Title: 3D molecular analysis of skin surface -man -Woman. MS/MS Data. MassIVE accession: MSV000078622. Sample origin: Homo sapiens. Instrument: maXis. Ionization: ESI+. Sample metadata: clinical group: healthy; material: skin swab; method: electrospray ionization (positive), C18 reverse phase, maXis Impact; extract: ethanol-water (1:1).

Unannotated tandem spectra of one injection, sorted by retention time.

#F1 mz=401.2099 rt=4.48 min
401.214/100.0 399.680/6.4 399.314/21.1 399.214/13.2 399.175/23.5 397.054/20.6 396.404/12.7 383.349/31.4 383.201/20.1 381.213/27.4 367.254/18.6 360.191/17.7 355.226/18.6 350.087/16.2 349.246/13.7 341.140/22.5 340.953/21.1 337.178/31.4 325.103/16.7 319.098/13.7 287.091/19.1 269.071/22.1 254.180/12.3 227.130/13.2 209.052/27.4 205.099/17.7 198.052/23.0 193.028/18.1 171.065/19.6 165.092/16.7 153.082/20.6 106.983/19.6

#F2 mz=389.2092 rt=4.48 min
389.208/100.0 387.405/27.0 387.260/39.2 387.229/44.6 387.175/64.8 387.142/64.8 373.257/20.3 371.874/66.2 371.206/36.5 371.111/44.6 369.215/35.1 359.153/58.1 357.123/27.0 353.140/51.4 352.362/18.9 346.065/45.9 345.155/56.7 345.070/70.3 329.131/78.4 321.924/33.8 295.044/55.4 289.867/20.3 253.086/56.7 249.147/48.7 236.078/60.8 229.087/89.2 209.080/51.4 165.059/74.3 154.081/81.1 149.021/45.9 120.047/78.4

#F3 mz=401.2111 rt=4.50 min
399.696/24.2 399.258/59.3 399.208/100.0 367.259/39.6 359.086/26.4 350.236/35.2 346.080/40.7 340.104/31.9 336.666/50.6 332.120/42.9 300.163/42.9 289.152/30.8 284.175/29.7 282.349/6.6 271.086/41.8 267.132/29.7 261.122/46.1 260.145/58.3 247.059/45.1 243.124/29.7 237.064/41.8 231.095/37.4 229.087/52.7 226.073/39.6 225.093/45.1 217.933/38.5 193.058/40.7 189.162/73.6 179.841/22.0 179.057/29.7 167.103/28.6 167.067/45.1 163.068/42.9 151.030/12.1 148.104/47.3 121.105/52.7

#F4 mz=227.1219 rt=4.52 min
225.110/68.2 209.149/66.7 206.032/69.7 191.139/25.8 191.108/62.1 182.058/48.5 175.153/83.4 171.094/68.2 113.070/56.1 109.880/100.0 105.099/39.4

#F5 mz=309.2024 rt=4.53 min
309.200/68.7 307.192/100.0 301.876/27.0 294.272/33.0 292.203/31.3 291.191/33.0 291.092/39.1 289.179/39.1 286.101/23.5 284.058/20.0 269.084/26.1 267.048/43.5 265.177/33.0 265.126/45.2 260.136/31.3 258.066/51.3 257.191/30.4 254.253/17.4 240.089/29.6 233.909/42.6 223.147/29.6 223.057/36.5 222.063/25.2 220.893/33.9 215.144/30.4 212.145/40.0 211.126/20.9 211.004/29.6 187.109/31.3 178.959/41.7 177.129/32.2 135.047/36.5 127.113/39.1 123.075/35.6 117.065/33.9 107.078/25.2

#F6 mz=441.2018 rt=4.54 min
441.207/100.0 439.347/7.3 439.260/3.7 439.226/5.6 439.168/5.2 425.253/5.3 422.245/4.9 421.232/5.4 407.248/4.1 407.164/4.9 395.181/4.6 379.179/6.2 367.187/10.4 366.093/7.9 365.191/3.3 359.150/5.4 325.171/4.1 324.181/3.6 319.109/4.9 306.121/5.7 304.128/6.3 297.144/5.9 293.136/4.4 262.111/6.9 261.114/6.9 245.070/4.0 232.122/6.7 213.117/7.4 210.092/5.3 201.120/5.9 178.124/5.4 164.073/5.2 161.056/5.0 155.103/6.9 136.048/6.7 107.090/8.4

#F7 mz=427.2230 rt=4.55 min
427.229/100.0 425.286/6.1 425.257/5.8 425.199/6.5 414.243/6.1 413.218/6.0 411.243/5.8 410.141/7.2 409.232/8.1 392.227/6.7 385.191/5.8 377.128/9.4 375.267/7.0 347.103/8.1 337.101/7.8 311.180/6.5 310.092/6.5 308.941/9.0 307.131/10.9 291.109/8.7 287.122/10.9 261.103/7.4 251.124/8.1 246.147/9.8 240.027/10.3 233.176/5.6 227.131/6.0 208.109/8.5 195.127/6.3 179.164/5.6 175.106/6.3 163.007/8.0 131.009/7.6 125.093/7.6 114.025/8.3 113.096/7.6

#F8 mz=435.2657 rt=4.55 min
435.269/100.0 433.251/34.0 433.206/10.1 432.184/12.7 417.234/14.4 415.244/13.5 410.077/8.9 401.114/10.7 398.194/13.5 390.152/9.5 384.059/11.5 355.129/8.9 343.873/15.3 327.137/10.9 320.187/10.4 319.145/13.0 317.185/11.2 313.206/17.3 308.035/9.5 289.031/12.7 286.047/8.4 282.851/11.2 269.153/10.1 261.109/8.9 251.130/9.2 227.098/11.5 221.044/10.9 213.117/12.7 208.074/9.2 194.092/11.5 189.001/14.4 184.038/13.0 181.844/10.1 179.140/13.5 160.985/14.1 151.037/11.5

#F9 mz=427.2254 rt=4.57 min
425.282/35.1 425.216/36.0 422.397/17.1 422.290/22.5 416.161/45.0 413.251/40.6 408.237/27.9 399.163/18.0 395.165/22.5 391.270/29.7 389.095/29.7 389.064/36.0 386.168/27.0 386.074/47.8 384.184/37.0 375.259/37.0 369.204/27.9 329.048/35.1 327.227/34.2 306.117/16.2 285.149/43.3 279.101/37.8 261.103/100.0 253.182/36.0 241.145/33.3 239.100/21.6 225.116/27.9 213.074/30.6 210.083/34.2 204.160/50.5 163.076/41.4 141.005/43.3 134.091/43.3 125.097/40.6 124.855/23.4 113.980/30.6

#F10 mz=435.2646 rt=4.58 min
435.271/100.0 433.247/28.3 433.212/24.5 416.230/8.1 393.398/8.1 377.228/7.8 377.055/8.3 375.175/11.4 355.215/7.8 353.181/9.9 352.176/8.1 335.191/12.1 334.177/10.1 333.168/7.8 323.084/11.4 320.173/10.4 319.109/8.6 307.194/8.8 295.051/9.1 294.159/9.3 262.124/14.9 259.834/14.1 251.124/9.1 245.108/10.4 241.145/12.1 234.009/9.3 228.131/10.1 223.174/8.6 220.051/11.1 217.038/9.9 201.099/12.9 194.944/10.4 163.076/10.4 147.113/8.3 146.067/15.1 93.042/9.1

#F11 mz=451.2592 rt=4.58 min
451.265/100.0 449.256/68.8 449.230/26.7 433.252/21.6 431.151/19.3 430.250/18.8 429.194/25.0 425.191/25.0 417.214/24.4 409.094/31.2 403.066/26.1 394.141/18.8 393.221/29.5 392.215/25.0 373.184/22.7 372.158/18.8 355.185/25.0 335.168/29.5 330.150/22.7 324.146/19.3 323.118/28.4 315.086/21.6 295.082/19.3 293.160/28.4 287.088/19.3 281.190/19.9 261.106/21.0 252.150/28.4 251.130/24.4 214.894/17.6 214.002/18.8 191.125/18.2 157.087/18.2 145.075/21.6 138.050/35.2 133.067/25.6

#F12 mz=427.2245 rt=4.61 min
427.230/100.0 425.289/9.0 425.275/7.6 425.247/13.8 425.191/9.2 425.105/9.2 422.098/7.4 420.174/8.4 411.347/6.0 395.272/6.4 391.273/7.0 387.156/7.2 381.116/6.4 332.059/7.8 293.218/9.0 293.024/8.4 286.855/6.0 284.162/10.6 282.908/6.2 279.121/6.2 276.127/7.0 275.112/6.6 273.184/6.0 267.321/8.4 261.108/6.8 247.125/6.2 245.139/11.4 226.016/7.6 223.173/7.4 217.196/8.6 217.164/9.4 183.792/6.0 161.096/9.8 144.075/9.0 137.104/6.6 98.976/7.4

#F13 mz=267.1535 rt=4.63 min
267.157/100.0 265.184/13.8 265.143/39.1 260.139/16.2 253.872/3.4 253.058/10.8 252.220/12.8 250.185/7.7 250.141/11.8 248.902/14.1 247.184/16.8 241.912/15.8 239.784/14.8 216.967/10.4 211.004/18.9 208.097/8.1 193.800/4.0 193.114/12.5 192.100/9.1 166.975/12.1 153.084/7.1 149.060/6.4 111.081/9.4

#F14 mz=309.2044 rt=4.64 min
309.208/100.0 307.202/44.7 307.188/34.2 307.150/58.5 294.214/19.5 293.143/37.4 288.895/32.5 286.131/37.4 269.022/34.2 267.123/33.3 248.163/40.6 245.195/21.9 239.848/4.9 239.128/39.8 237.852/4.9 236.078/39.8 221.156/28.5 199.112/34.2 189.110/42.3 177.135/51.2 173.060/47.1 163.111/35.8 153.092/43.1 151.113/47.1 149.102/27.6 135.049/35.0 133.097/11.4 125.021/25.2 108.089/40.6 99.045/35.0

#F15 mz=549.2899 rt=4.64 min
549.293/100.0 547.344/50.6 547.272/59.5 540.286/58.2 528.146/59.5 512.370/53.2 503.216/44.3 503.158/44.3 478.293/51.9 478.106/65.8 475.186/57.0 457.261/59.5 447.230/53.2 441.252/45.6 438.159/50.6 407.208/44.3 402.231/55.7 393.193/55.7 365.123/50.6 349.209/60.8 337.884/58.2 329.164/48.1 323.189/54.4 306.206/65.8 292.152/59.5 285.203/51.9 267.154/51.9 263.104/44.3 261.125/48.1 235.131/63.3 211.123/53.2 199.059/50.6 191.100/46.8 183.099/50.6 175.075/45.6 133.031/49.4

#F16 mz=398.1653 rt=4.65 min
396.270/44.6 396.175/55.4 395.268/48.2 384.129/66.3 381.155/47.0 380.207/37.4 379.202/30.1 363.212/31.3 362.204/37.4 359.271/66.3 333.177/59.0 312.889/39.8 308.140/42.2 308.088/66.3 303.188/69.9 298.112/42.2 276.709/34.9 267.158/43.4 261.180/53.0 250.179/51.8 245.120/100.0 237.107/45.8 231.092/44.6 193.119/44.6 189.067/47.0 183.094/36.1 171.170/32.5 155.100/44.6 153.092/45.8 149.099/49.4 108.867/27.7

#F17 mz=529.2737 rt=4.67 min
527.328/52.1 527.220/69.9 526.939/52.1 517.175/47.9 515.791/47.9 500.189/50.7 467.094/61.6 463.235/61.6 445.329/76.7 425.142/50.7 373.192/54.8 369.181/65.8 360.158/58.9 356.052/61.6 347.181/63.0 341.129/49.3 338.107/50.7 337.099/98.6 336.871/49.3 335.145/50.7 326.184/100.0 322.099/52.1 309.175/64.4 301.126/52.1 293.160/47.9 289.250/50.7 287.112/54.8 262.114/58.9 261.114/60.3 259.087/54.8 251.132/67.1 246.112/72.6 241.154/63.0 222.018/65.8 221.159/50.7 205.076/58.9

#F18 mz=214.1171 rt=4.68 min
214.119/100.0 195.130/15.7 163.147/8.9 146.173/18.2 131.965/17.5 125.987/11.8

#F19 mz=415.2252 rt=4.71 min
415.230/100.0 413.349/13.2 413.262/8.2 413.162/11.2 398.178/11.5 397.220/25.3 397.166/11.2 396.266/11.8 395.237/13.2 385.187/13.8 358.215/16.1 355.107/9.5 349.191/11.5 330.306/9.9 319.148/12.5 293.232/13.2 261.135/10.5 260.207/9.2 253.128/18.1 251.149/11.5 251.124/7.6 235.140/11.2 229.145/13.8 228.135/15.1 227.132/22.4 221.112/11.5 197.011/13.8 191.095/10.2 181.058/11.2 177.005/10.9 176.082/9.2 175.109/13.5 167.101/17.1 158.094/15.1 125.094/15.1 97.102/12.5

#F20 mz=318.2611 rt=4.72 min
318.263/100.0 316.246/28.6 316.204/22.1 316.154/34.3 315.999/21.4 310.315/10.0 307.156/37.1 301.223/27.9 290.132/22.1 289.075/30.7 288.159/25.7 285.724/43.6 281.210/30.7 255.124/17.1 251.149/19.3 236.103/30.0 223.132/17.9 209.115/27.9 201.024/13.6 199.166/7.9 193.050/29.3 185.060/23.6 166.086/35.0 162.933/26.4 151.099/34.3 150.073/15.0 125.994/20.0

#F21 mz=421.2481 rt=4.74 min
419.310/31.7 419.241/100.0 419.196/27.6 411.210/26.8 407.196/31.7 406.261/8.9 405.286/18.7 401.058/12.2 388.103/18.7 385.277/25.2 382.080/52.1 361.197/26.8 359.138/21.9 355.226/32.5 337.214/28.5 309.091/43.1 298.060/30.1 293.119/35.8 284.286/21.9 265.139/30.1 245.154/22.8 237.217/30.1 221.156/29.3 209.052/35.0 202.072/39.0 199.177/33.3 171.144/35.8 161.101/29.3 141.066/37.4 123.998/36.6 92.879/36.6 91.053/30.1

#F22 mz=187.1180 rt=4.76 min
171.110/100.0 170.145/25.0 166.129/76.9 162.958/63.4 148.012/92.3 142.082/75.0 115.034/73.1

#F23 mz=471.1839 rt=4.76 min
471.191/100.0 469.260/18.2 469.178/21.2 457.137/21.2 456.231/28.5 455.287/32.8 455.234/35.0 455.210/35.8 431.200/19.0 399.139/21.2 380.048/29.9 379.210/25.5 376.394/22.6 358.128/24.1 353.218/21.2 345.111/34.3 337.178/31.4 333.195/24.8 320.126/35.8 319.109/34.3 314.832/22.6 313.192/19.7 302.104/26.3 257.126/23.4 245.070/21.9 234.079/51.8 227.067/24.8 221.085/34.3 217.087/23.4 213.117/58.4 210.037/17.5 209.046/21.9 207.096/27.7 205.031/32.8 149.058/35.0 103.889/27.7

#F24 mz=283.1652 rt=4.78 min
281.191/10.8 281.130/21.1 267.197/15.5 265.268/18.6 260.286/16.5 249.141/18.0 244.189/32.0 243.052/24.2 236.133/21.1 229.066/23.2 225.098/16.5 222.149/16.5 222.122/11.9 219.915/23.2 213.045/25.8 211.123/13.4 200.068/25.3 198.080/18.0 190.138/17.5 188.121/19.6 175.045/17.5 160.803/28.9 115.073/4.1 108.050/19.1 107.086/22.2 107.051/100.0

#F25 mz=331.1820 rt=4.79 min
329.166/18.6 324.228/14.7 322.024/18.1 318.100/24.9 314.270/18.1 290.135/23.7 276.315/15.8 248.174/16.9 221.144/15.3 211.137/59.9 194.095/29.4 178.086/23.7 177.132/4.0 177.088/100.0 176.119/29.4 175.971/19.2 175.008/26.6 133.099/19.2 107.086/23.7 105.026/17.5

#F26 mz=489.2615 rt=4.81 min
487.209/85.0 487.139/60.0 487.104/96.6 480.227/100.0 475.315/60.0 474.058/68.3 471.256/65.0 468.191/70.0 455.352/65.0 455.152/63.3 453.748/65.0 450.227/60.0 448.716/61.7 447.267/61.7 441.323/66.7 398.078/60.0 376.185/63.3 373.203/56.6 355.189/63.3 350.679/75.0 337.101/66.7 335.180/63.3 315.111/71.7 284.158/90.0 283.085/61.7 274.119/58.3 262.104/75.0 261.109/83.3 252.191/78.3 251.117/58.3 245.145/61.7 227.130/80.0 217.084/56.6 207.102/83.3 128.057/61.7 119.093/75.0

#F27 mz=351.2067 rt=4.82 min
349.199/100.0 343.124/29.5 332.131/26.8 331.816/26.8 330.935/25.5 321.110/31.5 317.209/18.1 316.203/21.5 315.192/19.5 311.117/36.9 307.138/20.8 294.173/26.8 253.143/24.2 251.127/29.5 250.991/29.5 237.110/23.5 223.123/23.5 219.210/21.5 215.849/8.7 212.154/31.5 208.143/33.5 191.144/28.2 187.213/3.4 124.888/28.8 115.156/24.2

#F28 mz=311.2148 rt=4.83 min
311.212/67.2 309.198/71.9 309.161/32.0 308.664/25.8 293.214/100.0 285.159/27.3 278.178/27.3 277.218/64.8 275.205/37.5 266.219/30.5 251.162/25.0 250.169/24.2 233.148/13.3 223.206/9.4 205.130/33.6 179.065/21.1 173.097/21.1 172.101/33.6 171.099/14.8 165.125/16.4 121.102/25.8 119.083/36.7 117.065/26.6

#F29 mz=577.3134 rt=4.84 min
575.324/100.0 574.677/51.0 564.677/56.0 557.539/49.0 556.078/37.0 520.403/43.0 518.275/37.0 505.294/52.0 479.277/49.0 463.303/41.0 457.176/37.0 455.662/58.0 440.758/43.0 437.238/50.0 409.158/45.0 383.137/37.0 383.111/75.0 365.141/78.0 357.119/43.0 351.201/59.0 343.147/40.0 338.107/44.0 337.127/52.0 337.098/76.0 317.181/41.0 315.143/50.0 312.164/43.0 301.797/52.0 296.872/50.0 276.087/40.0 268.112/44.0 248.074/39.0 209.109/42.0 207.105/41.0 143.109/47.0 111.067/42.0

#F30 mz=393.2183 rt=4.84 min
393.217/100.0 391.702/13.8 391.671/21.1 391.238/25.7 391.203/27.0 391.167/22.4 378.280/27.6 375.235/29.0 373.234/19.1 359.112/28.3 357.229/23.0 355.200/15.8 353.046/19.7 349.197/18.4 338.066/27.0 329.218/18.4 324.181/29.0 312.185/17.8 292.036/24.3 273.135/27.0 268.021/15.1 261.959/23.7 257.194/40.1 250.112/32.9 234.932/17.8 220.104/32.9 208.206/10.5 206.121/26.3 205.031/11.2 199.070/25.7 197.128/26.3 193.122/20.4 191.105/29.6 136.113/25.7 113.064/29.0

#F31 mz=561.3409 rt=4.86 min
559.162/50.6 558.719/56.8 525.263/62.9 523.363/49.4 515.163/45.7 509.329/51.9 504.293/59.3 503.314/70.4 493.349/44.4 492.275/58.0 477.236/48.1 453.222/46.9 434.264/67.9 414.689/51.9 414.275/67.9 413.170/53.1 383.061/48.1 368.244/49.4 359.874/56.8 347.155/62.9 345.225/60.5 337.097/100.0 331.156/51.9 323.171/48.1 321.035/45.7 306.173/49.4 285.149/50.6 269.189/56.8 244.102/53.1 227.137/55.6 209.118/61.7 207.105/100.0 201.792/54.3 191.105/51.9 182.989/44.4 169.121/49.4

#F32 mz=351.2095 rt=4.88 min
351.213/100.0 349.193/41.1 349.153/5.8 333.140/10.5 332.193/13.7 331.218/17.4 315.189/16.8 267.122/13.2 249.141/21.6 236.112/9.5 235.088/22.1 230.176/25.8 230.092/23.2 203.109/27.4 195.102/27.4 179.988/22.6 179.105/22.6 179.063/15.3 138.822/5.8 136.994/21.6

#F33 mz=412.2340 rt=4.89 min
410.669/56.3 410.315/28.7 410.256/36.8 409.222/46.0 397.229/48.3 397.173/23.0 395.770/16.1 395.240/47.1 393.225/100.0 378.737/37.9 378.253/6.9 376.251/35.6 375.240/33.3 375.182/32.2 368.882/59.8 360.256/34.5 355.155/39.1 340.817/17.2 339.224/25.3 338.048/42.5 336.221/51.7 335.852/51.7 331.098/46.0 315.012/16.1 299.116/42.5 293.208/40.2 288.165/50.6 239.177/65.5 179.100/34.5 146.036/43.7 135.116/51.7

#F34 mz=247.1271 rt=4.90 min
232.019/84.3 231.131/90.2 230.155/82.4 228.062/80.4 224.773/41.2 220.118/62.7 159.082/76.5 135.052/68.6 115.868/100.0 98.968/90.2

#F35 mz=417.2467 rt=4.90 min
415.236/100.0 415.207/36.7 415.194/51.7 408.245/58.3 403.249/60.0 401.262/58.3 401.227/43.3 399.256/50.0 398.225/41.7 397.411/56.7 397.197/53.3 394.860/18.3 383.158/76.6 368.921/65.0 367.092/81.7 365.066/65.0 339.187/76.6 303.084/41.7 295.181/28.3 275.165/20.0 251.048/51.7 238.097/71.7 231.168/71.7 227.119/60.0 227.059/56.7 223.164/23.3 181.045/58.3 169.191/40.0 135.116/35.0 132.891/80.0 123.082/51.7 95.086/75.0

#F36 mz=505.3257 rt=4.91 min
505.324/100.0 503.303/44.2 503.249/42.3 503.170/28.2 502.282/31.4 487.234/30.1 486.208/26.3 469.333/51.9 469.260/30.8 469.226/25.0 452.981/29.5 449.252/27.6 447.289/25.0 447.116/28.9 432.702/28.9 431.709/25.0 387.119/32.1 329.178/25.6 302.783/34.6 295.106/26.9 263.159/25.6 261.096/23.7 255.826/24.4 244.015/26.9 243.133/34.6 236.127/26.9 226.223/27.6 217.134/29.5 205.130/37.2 203.094/28.9 186.908/26.3 178.996/26.3 171.105/25.0 158.107/35.3 143.087/31.4 123.106/35.9

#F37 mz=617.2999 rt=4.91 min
615.332/81.6 615.270/100.0 615.213/73.7 613.861/43.4 601.370/43.4 598.367/46.1 561.216/54.0 559.336/56.6 549.364/55.3 543.747/48.7 541.225/51.3 535.149/67.1 531.307/59.2 524.643/65.8 518.425/44.8 500.145/47.4 499.108/47.4 435.268/43.4 389.201/63.2 369.085/44.8 361.148/46.1 355.144/47.4 347.177/65.8 337.086/44.8 275.125/65.8 272.152/55.3 269.143/56.6 258.146/86.8 256.145/54.0 250.172/60.5 221.118/55.3 213.123/65.8 211.136/60.5 197.914/52.7 189.127/76.3 172.121/43.4

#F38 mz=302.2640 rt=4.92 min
288.091/5.7 285.256/5.5 284.248/5.7 268.264/11.0 267.334/4.1 267.249/18.4 266.249/100.0 266.167/9.0 265.238/8.9 264.248/4.8 249.220/8.7 248.237/5.1 248.143/8.3 247.237/5.9 246.224/3.9 241.194/8.9 237.235/5.1 236.236/11.9 235.222/5.9 234.199/9.0 227.214/7.1 226.216/6.4 223.212/7.4 200.206/7.3 199.140/8.7 183.172/6.4 174.919/6.7 165.159/6.0 160.077/6.2 140.960/11.3 134.096/9.2 125.998/6.4 121.098/6.7 120.080/6.4 108.883/4.3 106.069/8.9

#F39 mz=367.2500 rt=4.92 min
367.255/100.0 365.279/4.4 365.244/2.9 365.195/2.8 365.132/25.5 321.663/2.4 319.689/5.1 317.674/2.6 312.291/4.6 307.154/6.2 303.337/2.9 259.998/3.2 249.153/2.5 249.106/4.6 237.100/3.8 234.116/5.6 227.220/4.0 226.204/3.0 192.962/3.8 185.057/3.2 161.888/4.0 142.046/4.7 135.116/3.5 121.974/7.4 107.092/3.1 95.046/4.3 94.026/5.4

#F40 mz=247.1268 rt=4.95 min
245.067/36.9 236.117/100.0 232.950/53.8 228.103/73.8 225.119/76.9 224.934/56.9 218.121/58.5 217.122/67.7 205.128/55.4 204.171/67.7 203.066/64.6 181.010/44.6 137.127/55.4 136.055/56.9 135.054/66.1 131.089/66.1
